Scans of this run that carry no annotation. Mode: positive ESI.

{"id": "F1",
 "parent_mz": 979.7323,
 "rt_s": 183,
 "mzs": [220.8960, 248.8744, 264.8739, 266.9885, 280.9551, 281.8858, 324.9172, 340.8299, 341.9709, 354.8590, 355.9045, 414.8655, 428.9284, 429.9912, 502.7814, 503.8709, 962.5994, 963.3992],
 "intensities": [5.9, 7.4, 6.5, 5.8, 88.6, 14.6, 6.0, 37.2, 6.1, 51.4, 12.0, 5.4, 100.0, 25.8, 61.9, 19.3, 8.8, 5.0]}

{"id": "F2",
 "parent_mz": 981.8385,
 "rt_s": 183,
 "mzs": [220.9509, 248.8430, 280.9664, 281.9144, 282.9209, 324.8139, 340.9314, 341.9958, 354.9295, 355.9686, 356.8942, 428.9534, 429.8943, 430.8565, 502.7517, 503.8909, 504.8959, 962.5496],
 "intensities": [6.0, 6.5, 92.7, 21.2, 11.4, 6.8, 34.0, 10.1, 47.8, 15.7, 8.8, 100.0, 33.9, 19.8, 55.4, 29.0, 13.9, 7.1]}

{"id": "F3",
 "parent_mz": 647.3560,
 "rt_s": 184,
 "mzs": [346.9875, 385.0915, 386.2247, 441.0537, 442.0414, 443.2165, 517.2211, 591.1455, 592.1950, 593.2170],
 "intensities": [6.0, 12.0, 5.4, 100.0, 36.2, 6.1, 4.5, 32.7, 16.1, 3.4]}

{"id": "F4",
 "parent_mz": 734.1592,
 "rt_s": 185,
 "mzs": [187.0064, 227.1317, 309.0014, 345.2002, 373.0423, 431.1230, 457.1458, 499.2413, 531.3297, 567.2261, 635.1768, 699.2518, 715.3610, 717.1456],
 "intensities": [10.4, 6.5, 3.6, 8.7, 35.9, 5.1, 3.2, 3.9, 8.3, 5.7, 4.5, 4.3, 9.5, 100.0]}

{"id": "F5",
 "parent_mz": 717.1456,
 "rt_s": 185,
 "mzs": [187.0780, 203.1618, 227.0041, 255.1566, 343.2574, 345.2924, 372.9886, 431.1356, 511.3163, 525.1993, 526.9105, 531.3854, 567.1359, 593.1628, 635.1763, 661.3127, 699.3712, 715.3836],
 "intensities": [85.8, 26.3, 38.5, 24.9, 45.6, 40.0, 38.6, 22.4, 22.3, 25.1, 20.7, 100.0, 30.9, 37.7, 39.1, 43.0, 45.4, 23.0]}

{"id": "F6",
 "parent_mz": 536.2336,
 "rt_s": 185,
 "mzs": [280.9562, 282.0256, 346.0621, 399.2017, 444.1644, 445.2778, 467.2034, 502.8024, 503.9085, 518.7193, 519.8425, 521.1845],
 "intensities": [15.8, 4.0, 4.3, 5.6, 100.0, 25.1, 8.5, 7.3, 3.8, 22.0, 10.0, 4.5]}

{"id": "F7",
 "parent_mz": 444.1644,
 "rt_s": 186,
 "mzs": [119.0883, 158.9457, 171.0084, 177.1222, 211.1209, 241.0333, 254.0770, 255.1728, 267.0799, 268.0824, 269.2151, 294.0980, 307.2009, 338.2492, 350.1730, 351.2117, 375.1958, 429.2299],
 "intensities": [37.7, 43.0, 47.4, 37.4, 39.7, 47.6, 96.3, 94.2, 62.4, 45.4, 43.7, 47.5, 85.5, 100.0, 51.2, 35.8, 61.0, 80.2]}

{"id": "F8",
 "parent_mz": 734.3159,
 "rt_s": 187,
 "mzs": [186.9940, 217.1086, 227.0190, 231.1096, 343.2562, 345.0951, 373.0432, 431.1280, 499.1570, 531.3464, 567.3407, 635.2315, 699.3582, 715.3684, 717.2142, 718.2529],
 "intensities": [10.8, 3.5, 8.4, 3.0, 4.1, 9.1, 36.4, 4.0, 5.1, 7.7, 6.6, 5.8, 4.4, 10.9, 100.0, 9.4]}

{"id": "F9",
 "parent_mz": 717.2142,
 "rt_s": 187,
 "mzs": [187.0387, 213.0374, 227.0267, 267.1372, 343.0617, 373.0049, 431.1225, 499.0576, 525.2553, 531.2798, 567.3507, 581.2573, 593.2227, 607.1315, 619.2275, 635.1987, 661.4022, 699.3864],
 "intensities": [80.5, 25.5, 31.8, 26.4, 38.1, 57.1, 28.4, 27.3, 26.0, 82.8, 26.2, 24.9, 31.4, 39.7, 25.3, 66.3, 42.7, 100.0]}

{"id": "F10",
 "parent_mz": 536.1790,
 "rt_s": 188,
 "mzs": [280.9365, 282.0483, 346.1120, 399.2186, 444.1432, 445.2357, 467.1210, 502.8228, 503.8682, 518.7847, 519.7446, 521.1444],
 "intensities": [24.5, 6.8, 5.6, 6.0, 100.0, 26.5, 8.0, 12.7, 5.4, 38.1, 18.1, 5.3]}

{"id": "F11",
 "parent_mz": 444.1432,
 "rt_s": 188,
 "mzs": [119.0738, 171.1465, 177.1522, 185.1026, 211.1885, 239.2178, 241.0575, 254.1860, 255.1449, 267.0330, 294.1270, 307.0943, 323.2308, 338.2318, 350.1429, 351.2373, 375.1402, 429.1572],
 "intensities": [35.1, 31.4, 37.0, 39.4, 32.4, 38.0, 32.9, 76.6, 89.0, 64.3, 57.2, 74.4, 38.3, 100.0, 32.5, 33.6, 51.6, 81.1]}

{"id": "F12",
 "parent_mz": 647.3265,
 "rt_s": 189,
 "mzs": [255.1229, 269.1996, 283.1762, 284.1987, 297.0674, 347.0753, 385.1170, 441.0269, 442.1931, 443.2066, 517.2305, 518.1943, 563.1283, 591.2090, 592.2296, 628.2250, 629.2953, 645.3149],
 "intensities": [5.6, 11.6, 21.9, 6.1, 10.4, 8.4, 14.2, 100.0, 29.4, 6.2, 24.9, 6.9, 9.7, 27.4, 14.8, 11.1, 17.1, 12.4]}

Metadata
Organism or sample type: Natronocalculus amylovorans
Mass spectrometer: LTQ XL
This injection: setting: hypersaline lake isolate; material: archaeal biomass lipid extract
Dataset: Lipidome of archaea From Hypersaline Lakes2
